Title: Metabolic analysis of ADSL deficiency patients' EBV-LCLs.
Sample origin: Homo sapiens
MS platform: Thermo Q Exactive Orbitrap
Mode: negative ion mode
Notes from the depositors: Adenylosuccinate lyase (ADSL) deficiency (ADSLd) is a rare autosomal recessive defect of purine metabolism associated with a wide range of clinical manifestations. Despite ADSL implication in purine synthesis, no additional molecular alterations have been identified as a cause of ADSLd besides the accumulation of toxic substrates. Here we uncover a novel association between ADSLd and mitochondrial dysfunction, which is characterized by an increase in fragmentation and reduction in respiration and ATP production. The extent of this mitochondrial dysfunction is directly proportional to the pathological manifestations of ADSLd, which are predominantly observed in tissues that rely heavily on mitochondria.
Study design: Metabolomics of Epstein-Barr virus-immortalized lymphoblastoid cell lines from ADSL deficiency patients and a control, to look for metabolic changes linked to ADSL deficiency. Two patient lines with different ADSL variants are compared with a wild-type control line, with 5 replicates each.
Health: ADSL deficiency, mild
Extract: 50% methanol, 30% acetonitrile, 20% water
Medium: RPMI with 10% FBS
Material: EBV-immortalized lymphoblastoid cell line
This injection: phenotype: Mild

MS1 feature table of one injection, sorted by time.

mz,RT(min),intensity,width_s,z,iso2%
76.970,3.18,2.8e5,8,-,-
219.164,3.18,1.3e5,57,-,-
329.086,3.18,1.3e5,9,-,-
219.167,3.18,1.2e5,32,-,-
266.090,3.18,1.1e5,9,-,-
243.081,3.18,7.0e4,28,-,-
204.913,3.18,6.8e4,49,-,-
80.917,3.20,2.6e5,20,-,-
310.878,3.20,7.4e4,15,-,-
233.924,3.20,4.6e4,23,-,-
144.067,3.22,1.6e5,28,-,-
114.936,3.22,1.4e5,15,-,-
125.900,3.24,2.9e5,13,-,-
173.957,3.24,2.0e5,54,-,-
312.915,3.24,9.2e4,44,-,-
148.007,3.24,8.8e4,15,-,-
94.993,3.24,6.1e4,40,-,-
105.936,3.26,4.1e5,34,-,-
154.947,3.26,2.9e5,54,-,-
232.925,3.26,2.7e5,52,-,-
89.032,3.26,2.2e5,5,-,-
89.047,3.26,1.2e5,8,-,-
82.954,3.26,1.2e5,20,-,-
313.931,3.26,7.9e4,9,-,-
290.030,3.26,7.9e4,49,-,-
247.083,3.26,6.0e4,23,-,-
162.960,3.29,5.0e5,72,-,-
89.034,3.29,3.3e5,9,-,-
89.002,3.29,1.7e5,14,-,-
89.012,3.29,1.0e5,13,-,-
179.056,3.29,8.3e4,6,-,-
315.058,3.29,6.7e4,43,-,-
192.998,3.29,6.2e4,9,-,-
193.051,3.29,5.9e4,10,-,-
167.021,3.29,5.6e4,6,-,-
188.939,3.31,2.7e5,69,-,-
196.029,3.31,2.6e5,24,-,-
334.897,3.31,2.2e5,62,-,-
294.904,3.31,2.1e5,65,-,-
174.955,3.31,1.5e5,54,-,-
71.014,3.31,1.2e5,41,-,-
140.986,3.31,7.3e4,8,-,-
226.761,3.31,6.2e4,38,-,-
307.112,3.33,2.3e5,28,1,-
254.882,3.33,1.3e5,52,-,-
116.035,3.35,2.6e5,26,-,-
125.900,3.35,1.9e5,20,-,-
142.051,3.35,1.8e5,21,-,-
252.884,3.35,1.3e5,52,-,-
172.062,3.35,9.7e4,31,-,-
268.925,3.35,8.2e4,52,-,-
268.740,3.35,6.6e4,14,-,-
76.970,3.37,3.0e5,9,-,-
272.884,3.37,9.1e4,53,-,-
134.973,3.37,7.5e4,7,-,-
178.018,3.37,6.0e4,7,-,-
213.150,3.37,5.7e4,15,-,-
256.086,3.37,5.5e4,4,-,-
102.056,3.39,5.8e5,5,-,-
188.045,3.39,2.3e5,23,-,-
89.049,3.39,1.3e5,7,-,-
88.956,3.39,9.0e4,25,-,-
178.072,3.39,6.2e4,14,-,-
89.041,3.39,5.6e4,19,-,-
89.040,3.39,5.6e4,21,-,-
89.017,3.41,3.4e5,11,-,-
298.990,3.41,3.2e5,7,-,-
222.012,3.41,9.6e4,10,-,-
215.056,3.41,9.3e4,6,-,-
100.004,3.41,7.3e4,6,-,-
120.046,3.41,6.7e4,10,-,-
83.036,3.41,6.7e4,11,-,-
194.940,3.41,5.9e4,16,-,-
400.868,3.43,1.5e5,55,-,-
288.986,3.43,5.7e4,14,-,-
102.020,3.43,5.6e4,21,-,-
332.003,3.43,5.5e4,36,-,-
253.087,3.43,4.8e4,22,-,-
89.048,3.45,1.3e5,19,-,-
312.012,3.45,1.1e5,20,-,-
156.963,3.45,8.7e4,12,-,-
183.139,3.45,5.5e4,21,-,-
141.011,3.45,5.2e4,20,-,-
89.016,3.47,5.6e5,14,-,-
125.900,3.47,2.1e5,19,-,-
89.007,3.47,7.4e4,15,-,-
148.040,3.47,5.2e4,5,-,-
112.052,3.49,5.5e5,11,-,-
250.037,3.51,1.2e5,94,-,-
265.148,3.51,5.3e4,10,-,-
444.199,3.56,1.1e5,29,-,-
190.016,3.56,1.0e5,24,-,-
298.047,3.56,6.4e4,11,-,-
219.143,3.56,5.8e4,34,-,-
377.984,3.58,8.4e4,13,-,-
101.981,3.58,5.8e4,12,-,-
89.027,3.60,6.0e5,11,-,-
283.079,3.60,7.9e4,26,-,-
83.014,3.60,5.1e4,14,-,-
371.066,3.62,5.6e4,20,-,-
150.056,3.62,4.7e4,7,-,-
241.072,3.62,4.4e4,31,-,-
102.056,3.64,6.1e5,27,-,-
235.954,3.64,3.4e5,27,-,-
211.057,3.64,5.9e4,11,-,-
236.953,3.64,5.7e4,8,-,-
187.072,3.64,5.3e4,17,-,-
204.064,3.64,5.3e4,14,-,-
198.023,3.64,4.4e4,29,-,-
148.062,3.66,2.1e5,14,-,-
313.931,3.66,1.2e5,24,-,-
338.037,3.66,8.1e4,13,-,-
219.167,3.68,1.0e5,9,-,-
267.084,3.68,4.8e4,10,-,-
160.849,3.68,4.5e4,8,-,-
223.798,3.68,4.4e4,34,-,-
129.056,3.70,5.2e5,14,-,-
243.062,3.70,1.5e5,13,-,-
120.067,3.70,9.4e4,29,-,-
249.049,3.70,7.8e4,13,-,-
147.045,3.70,7.4e4,11,-,-
152.002,3.70,7.0e4,9,-,-
375.249,3.70,5.8e4,10,-,-
94.993,3.70,5.6e4,9,-,-
324.987,3.70,5.1e4,8,-,-
237.092,3.72,3.4e5,30,-,-
219.078,3.72,5.3e4,18,-,-
111.009,3.72,4.9e4,30,-,-
248.054,3.72,4.7e4,14,-,-
149.024,3.72,4.4e4,20,-,-
96.960,3.74,4.2e5,5,-,-
306.058,3.74,3.3e5,14,1,-
135.066,3.74,6.3e4,10,-,-
208.098,3.74,6.3e4,24,-,-
195.139,3.74,5.0e4,14,-,-
308.110,3.74,4.4e4,10,-,-
125.900,3.76,2.1e5,21,-,-
219.164,3.76,1.2e5,20,-,-
216.830,3.76,7.3e4,54,-,-
315.097,3.76,6.6e4,10,-,-
129.032,3.78,2.7e5,8,-,-
147.066,3.78,8.3e4,12,-,-
346.995,3.78,5.2e4,49,-,-
183.066,3.78,5.1e4,10,-,-
245.078,3.78,4.9e4,7,-,-
153.056,3.78,4.8e4,25,-,-
300.120,3.78,4.4e4,11,-,-
91.040,3.81,3.7e5,164,-,-
372.105,3.81,2.3e5,11,-,-
128.025,3.81,1.4e5,26,-,-
308.074,3.81,5.1e4,8,-,-
105.936,3.83,4.6e5,10,-,-
212.018,3.83,2.3e5,35,-,-
127.994,3.83,9.8e4,25,-,-
207.830,3.83,6.1e4,9,-,-
228.205,3.83,4.8e4,24,-,-
128.049,3.85,3.5e5,14,-,-
129.019,3.85,2.4e5,51,-,-
128.017,3.85,1.0e5,32,-,-
255.088,3.85,6.6e4,7,-,-
271.228,3.85,5.1e4,31,-,-
328.046,3.85,5.0e4,23,-,-
128.030,3.87,6.2e5,11,-,-
227.961,3.87,2.2e5,29,-,-
191.031,3.87,7.5e4,11,-,-
215.838,3.87,6.3e4,27,-,-
141.011,3.87,5.0e4,12,-,-
129.032,3.89,3.7e5,9,-,-
126.905,3.89,1.6e5,463,-,-
82.030,3.89,1.1e5,64,-,-
73.029,3.91,4.6e5,5,-,-
114.936,3.91,1.4e5,7,-,-
317.079,3.91,1.0e5,30,-,-
268.740,3.91,7.0e4,10,-,-
230.986,3.91,6.0e4,11,-,-
149.045,3.91,5.5e4,11,-,-
257.078,3.93,5.6e5,26,-,-
155.010,3.93,1.7e5,27,-,-
99.082,3.93,6.4e4,10,-,-
116.960,3.93,6.3e4,7,-,-
225.934,3.93,5.5e4,19,-,-
128.023,3.95,1.7e5,10,-,-
128.028,3.95,1.7e5,34,-,-
264.161,3.95,8.9e4,12,-,-
197.082,3.95,7.7e4,7,-,-
366.167,3.95,6.8e4,10,-,-
135.031,3.97,1.3e5,12,-,-
337.906,3.97,8.1e4,20,-,-
102.056,3.99,5.3e5,7,1,-
128.020,3.99,4.1e5,10,-,-
224.023,3.99,9.6e4,30,-,-
242.104,3.99,7.8e4,12,-,-
368.108,3.99,6.1e4,9,-,-
127.917,3.99,5.7e4,22,-,-
112.999,3.99,5.2e4,25,-,-
73.030,4.01,4.7e5,10,-,-
303.000,4.01,1.8e5,30,1,-
379.978,4.01,1.7e5,31,-,-
128.047,4.01,1.6e5,22,-,-
232.925,4.01,1.4e5,6,-,-
127.996,4.01,1.3e5,14,-,-
128.076,4.01,1.1e5,15,-,-
129.056,4.03,4.6e5,14,-,-
323.024,4.03,2.0e5,30,-,-
349.126,4.03,1.2e5,25,-,-
176.056,4.03,6.9e4,19,-,-
239.065,4.03,5.9e4,14,-,-
226.761,4.03,5.6e4,19,-,-
255.982,4.06,3.6e5,39,-,-
295.974,4.06,1.8e5,41,-,-
430.085,4.06,1.2e5,17,-,-
151.021,4.06,1.0e5,21,-,-
166.040,4.06,8.4e4,10,-,-
401.939,4.06,6.6e4,6,-,-
252.169,4.06,6.5e4,16,-,-
474.048,4.06,5.7e4,9,-,-
154.037,4.06,4.8e4,7,-,-
128.050,4.08,4.7e5,5,-,-
303.997,4.08,1.4e5,29,-,-
219.164,4.08,1.2e5,26,-,-
219.208,4.08,6.2e4,22,-,-
125.900,4.10,2.7e5,21,-,-
258.081,4.10,9.1e4,20,-,-
308.099,4.10,7.6e4,17,-,-
154.051,4.10,5.6e4,10,-,-
128.045,4.12,1.5e5,25,-,-
128.054,4.12,1.0e5,15,-,-
371.066,4.12,7.2e4,14,-,-
97.041,4.12,6.9e4,6,-,-
230.986,4.12,5.9e4,7,-,-
331.115,4.12,5.3e4,12,-,-
108.046,4.12,5.0e4,31,-,-
301.042,4.14,2.5e5,27,-,-
226.084,4.14,2.1e5,15,-,-
339.123,4.14,1.2e5,27,-,-
132.929,4.14,1.0e5,59,-,-
428.988,4.14,7.7e4,16,-,-
94.991,4.14,5.7e4,39,-,-
103.015,4.14,5.6e4,10,-,-
128.030,4.16,5.2e5,14,-,-
452.067,4.16,9.8e4,12,-,-
201.113,4.16,8.0e4,10,-,-
110.036,4.16,6.5e4,12,-,-
333.131,4.16,6.4e4,9,-,-
355.126,4.16,5.8e4,10,-,-
223.798,4.16,5.5e4,26,-,-
128.031,4.18,5.3e5,12,-,-
361.946,4.18,1.1e5,40,-,-
297.071,4.20,2.9e5,14,-,-
363.017,4.20,1.4e5,25,-,-
140.986,4.20,1.3e5,29,-,-
281.112,4.20,9.9e4,15,-,-
271.228,4.20,5.0e4,12,-,-
128.021,4.22,2.2e5,22,-,-
241.145,4.22,5.6e4,12,-,-
219.088,4.22,5.5e4,11,-,-
129.056,4.24,5.0e5,33,-,-
128.042,4.24,4.2e5,30,-,-
128.051,4.24,2.7e5,9,-,-
114.936,4.24,1.4e5,9,-,-
125.900,4.26,3.0e5,11,-,-
143.916,4.26,6.7e4,7,-,-
146.063,4.26,6.6e4,9,-,-
147.043,4.26,6.2e4,24,-,-
127.052,4.26,4.5e4,20,-,-
187.072,4.28,3.7e5,30,-,-
74.025,4.28,2.6e5,34,-,-
269.140,4.28,5.7e4,15,-,-
244.119,4.28,5.2e4,10,-,-
294.180,4.28,4.6e4,19,-,-
176.002,4.31,2.0e5,28,-,-
208.029,4.31,8.8e4,23,-,-
99.020,4.31,6.5e4,135,-,-
123.045,4.31,5.4e4,23,-,-
255.088,4.31,4.9e4,19,-,-
99.028,4.31,4.4e4,15,-,-
73.030,4.33,5.4e5,154,-,-
219.208,4.33,6.8e4,20,-,-
219.145,4.33,6.7e4,16,-,-
146.064,4.33,6.4e4,18,-,-
241.072,4.33,5.9e4,9,-,-
231.024,4.35,2.3e5,28,-,-
219.164,4.35,1.4e5,115,-,-
130.082,4.35,9.5e4,16,-,-
172.024,4.35,5.3e4,97,-,-
241.108,4.35,4.7e4,79,-,-
130.091,4.37,1.6e5,11,-,-
119.035,4.37,1.5e5,45,-,-
160.061,4.37,9.8e4,23,-,-
273.992,4.37,7.1e4,19,-,-
198.023,4.37,5.9e4,19,-,-
219.190,4.37,5.3e4,10,-,-
310.994,4.37,4.4e4,10,-,-
144.030,4.39,5.0e5,31,1,26
76.970,4.39,3.2e5,66,-,-
126.020,4.39,2.5e5,33,-,-
397.989,4.39,5.5e4,20,-,-
311.114,4.39,5.4e4,4,-,-
139.051,4.39,5.4e4,11,-,-
221.801,4.39,5.4e4,30,-,-
207.087,4.39,5.1e4,26,-,-
136.040,4.39,4.8e4,14,-,-
320.011,4.41,3.1e5,29,1,-
104.035,4.41,1.7e5,30,-,-
348.092,4.41,6.8e4,14,-,-
264.109,4.41,6.6e4,15,-,-
177.040,4.41,5.5e4,42,-,-
189.040,4.43,2.8e5,30,-,-
168.028,4.43,2.0e5,31,-,-
114.936,4.43,1.4e5,5,-,-
158.119,4.43,5.0e4,11,-,-
148.041,4.43,4.8e4,32,-,-
165.077,4.45,1.6e5,13,-,-
148.050,4.45,1.3e5,31,-,-
146.052,4.45,1.1e5,26,-,-
156.943,4.45,8.4e4,122,-,-
136.863,4.45,5.7e4,44,-,-
245.103,4.45,4.8e4,21,-,-
254.104,4.45,4.7e4,13,-,-
95.980,4.47,4.3e5,193,-,-
146.041,4.47,9.6e4,11,-,-
134.865,4.47,8.4e4,82,-,-
193.087,4.47,5.8e4,73,-,-
204.088,4.47,5.7e4,15,-,-
230.028,4.47,5.2e4,19,-,-
132.868,4.49,1.5e5,103,-,-
146.040,4.49,1.1e5,23,-,-
202.109,4.49,7.7e4,14,-,-
211.061,4.49,5.6e4,16,-,-
160.098,4.49,5.1e4,15,-,-
124.991,4.51,3.1e5,29,-,-
208.020,4.51,7.9e4,21,-,-
146.028,4.51,6.9e4,20,-,-
219.142,4.51,5.8e4,14,-,-
149.024,4.51,5.0e4,59,-,-
262.145,4.54,8.1e4,129,-,-
315.082,4.54,6.3e4,21,-,-
84.045,4.54,5.7e4,20,-,-
207.830,4.54,5.3e4,51,-,-
114.936,4.56,1.2e5,11,-,-
130.095,4.56,7.5e4,4,-,-
85.030,4.58,4.4e5,27,-,-
94.984,4.58,5.5e4,9,-,-
130.072,4.60,4.4e4,24,-,-
178.072,4.62,1.8e5,18,-,-
118.005,4.62,7.3e4,26,-,-
283.069,4.62,6.2e4,25,-,-
102.020,4.64,3.0e5,30,-,-
125.900,4.64,2.3e5,26,-,-
167.035,4.64,1.6e5,30,-,-
192.034,4.64,1.4e5,32,-,-
298.047,4.64,5.5e4,44,-,-
130.102,4.64,5.1e4,18,-,-
253.087,4.64,4.4e4,33,-,-
76.970,4.66,3.1e5,15,-,-
170.079,4.66,1.2e5,19,-,-
175.061,4.66,1.2e5,76,-,-
158.082,4.66,9.5e4,100,-,-
149.045,4.66,8.3e4,24,-,-
130.083,4.66,7.3e4,16,-,-
189.077,4.66,7.1e4,43,-,-
173.118,4.66,5.6e4,25,-,-
265.148,4.66,5.4e4,28,-,-
343.064,4.66,5.2e4,22,-,-
177.034,4.66,4.6e4,27,-,-
313.130,4.66,4.4e4,24,-,-
283.164,4.68,1.2e5,15,-,-
214.070,4.68,1.0e5,38,-,-
139.976,4.68,6.8e4,49,-,-
226.075,4.68,4.8e4,11,-,-
129.056,4.70,4.6e5,98,-,-
307.167,4.70,7.9e4,68,-,-
342.016,4.70,5.2e4,11,-,-
222.915,4.70,4.6e4,30,-,-
304.053,4.73,3.1e5,18,-,-
267.074,4.73,2.5e5,16,-,-
444.199,4.73,8.1e4,55,-,-
179.071,4.73,4.8e4,28,-,-
141.019,4.73,4.6e4,59,-,-
83.014,4.75,5.0e4,8,-,-
411.090,4.75,4.9e4,62,-,-
143.046,4.75,4.4e4,10,-,-
203.067,4.77,6.0e5,30,1,-
183.066,4.77,4.8e4,19,-,-
223.798,4.77,4.8e4,34,-,-
244.171,4.77,4.7e4,32,-,-
250.037,4.79,1.2e5,121,-,-
184.968,4.81,3.1e5,125,-,-
125.900,4.81,2.8e5,15,-,-
155.046,4.81,5.3e4,48,-,-
80.917,4.83,3.0e5,11,-,-
137.036,4.87,1.6e5,38,-,-
188.036,4.87,9.4e4,20,-,-
201.125,4.89,5.6e4,21,-,-
233.022,4.89,4.5e4,16,-,-
272.922,4.92,6.7e4,110,-,-
209.082,4.92,6.1e4,117,-,-
112.999,4.92,4.8e4,33,-,-
322.009,4.94,1.2e5,20,-,-
105.936,4.96,4.4e5,51,-,-
